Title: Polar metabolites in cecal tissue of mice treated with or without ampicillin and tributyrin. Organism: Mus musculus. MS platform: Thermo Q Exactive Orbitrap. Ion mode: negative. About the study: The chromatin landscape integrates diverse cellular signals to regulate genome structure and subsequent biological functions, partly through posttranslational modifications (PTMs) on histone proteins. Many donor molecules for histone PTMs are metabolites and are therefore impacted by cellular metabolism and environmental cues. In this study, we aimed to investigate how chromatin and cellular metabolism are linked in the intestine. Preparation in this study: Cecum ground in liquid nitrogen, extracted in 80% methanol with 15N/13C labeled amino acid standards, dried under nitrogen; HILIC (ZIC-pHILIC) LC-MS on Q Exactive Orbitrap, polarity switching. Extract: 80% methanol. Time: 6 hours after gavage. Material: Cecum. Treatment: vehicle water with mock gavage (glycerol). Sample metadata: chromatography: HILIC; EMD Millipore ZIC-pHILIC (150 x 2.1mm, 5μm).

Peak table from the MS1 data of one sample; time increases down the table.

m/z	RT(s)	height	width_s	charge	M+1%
190.054	384	3.7e5	22	-	-
143.046	384	4.8e4	18	-	-
445.237	384	8.2e4	45	-	-
511.327	384	4.8e4	33	-	-
60.977	386	1.4e5	14	-	-
138.020	386	5.1e4	47	-	-
606.023	386	2.2e5	24	1	20
698.323	386	5.4e4	35	-	-
283.648	388	4.7e4	29	-	-
288.620	388	4.4e4	20	-	-
610.017	388	6.6e4	24	1	18
640.278	388	4.2e4	18	-	-
72.992	389	2.0e5	31	-	-
114.936	389	1.5e5	7	-	-
247.119	389	5.2e4	31	-	-
144.992	389	4.4e4	85	-	-
684.161	390	7.2e4	14	1	29
618.296	390	5.7e4	20	1	28
831.563	390	4.2e4	52	1	68
111.009	391	3.5e5	22	-	-
337.039	391	1.9e5	22	-	-
61.008	391	1.4e5	5	-	-
212.004	393	2.4e5	22	-	-
89.007	393	1.2e5	22	-	-
104.026	393	5.2e4	13	-	-
589.304	393	2.9e5	36	1	37
93.010	395	7.6e4	11	-	-
257.078	395	7.2e4	15	-	-
79.957	395	6.3e4	16	-	-
212.012	395	6.1e4	25	-	-
264.088	395	5.3e4	16	-	-
94.030	395	4.7e4	45	-	-
638.428	395	4.5e5	24	1	38
652.444	395	1.7e5	18	1	40
485.291	395	1.3e5	103	-	-
546.285	395	4.6e4	22	-	-
101.061	397	3.5e5	24	-	-
61.009	397	1.3e5	7	-	-
60.978	397	1.3e5	7	-	-
329.233	398	1.4e5	35	-	-
114.936	398	1.2e5	11	-	-
423.275	398	7.1e4	45	1	34
162.078	398	4.3e4	7	-	-
282.252	400	4.2e4	99	-	-
485.222	401	1.1e5	44	-	-
285.171	402	3.9e5	44	-	-
61.009	404	1.4e5	7	-	-
553.303	404	1.1e5	20	1	33
486.294	404	4.3e4	87	-	-
119.017	408	3.1e5	28	-	-
178.051	408	2.9e5	19	-	-
93.009	408	9.6e4	9	-	-
286.174	408	7.0e4	31	-	-
170.021	410	2.2e5	39	-	-
72.993	412	1.6e5	21	-	-
381.228	412	1.2e5	23	1	24
114.936	412	1.2e5	8	-	-
86.033	412	4.3e4	32	-	-
227.140	413	6.1e4	35	-	-
393.265	413	5.1e4	34	-	-
101.036	413	4.3e4	28	-	-
469.281	414	2.0e5	54	1	28
759.289	414	1.1e5	25	1	52
553.284	414	9.5e4	61	-	-
80.965	415	1.4e5	28	-	-
186.114	415	1.1e5	52	-	-
173.045	415	9.0e4	32	-	-
84.991	415	6.4e4	48	-	-
233.067	415	6.3e4	23	-	-
552.269	416	4.5e4	23	-	-
60.977	417	1.4e5	19	-	-
150.067	417	1.4e5	11	-	-
126.031	417	1.1e5	17	-	-
92.026	419	4.5e5	28	-	-
65.014	419	4.2e5	23	-	-
91.030	419	3.7e5	19	-	-
120.057	419	2.6e5	28	-	-
131.036	419	2.2e5	19	-	-
66.010	419	2.0e5	21	-	-
133.052	419	2.0e5	21	-	-
136.052	419	2.0e5	28	-	-
122.036	419	1.8e5	10	-	-
124.052	419	1.7e5	28	-	-
148.052	419	1.7e5	28	-	-
123.056	419	1.7e5	28	-	-
163.063	419	1.6e5	28	-	-
159.068	419	1.5e5	21	-	-
171.068	419	1.5e5	21	-	-
157.052	419	1.5e5	21	-	-
108.020	419	1.5e5	21	-	-
81.046	419	1.3e5	15	-	-
186.078	419	1.3e5	21	-	-
134.072	419	1.2e5	28	-	-
93.010	419	1.2e5	11	-	-
173.083	419	1.1e5	28	-	-
96.057	419	1.0e5	23	-	-
98.036	419	9.4e4	19	-	-
175.062	419	9.2e4	15	-	-
144.057	419	9.0e4	19	-	-
146.072	419	7.9e4	28	-	-
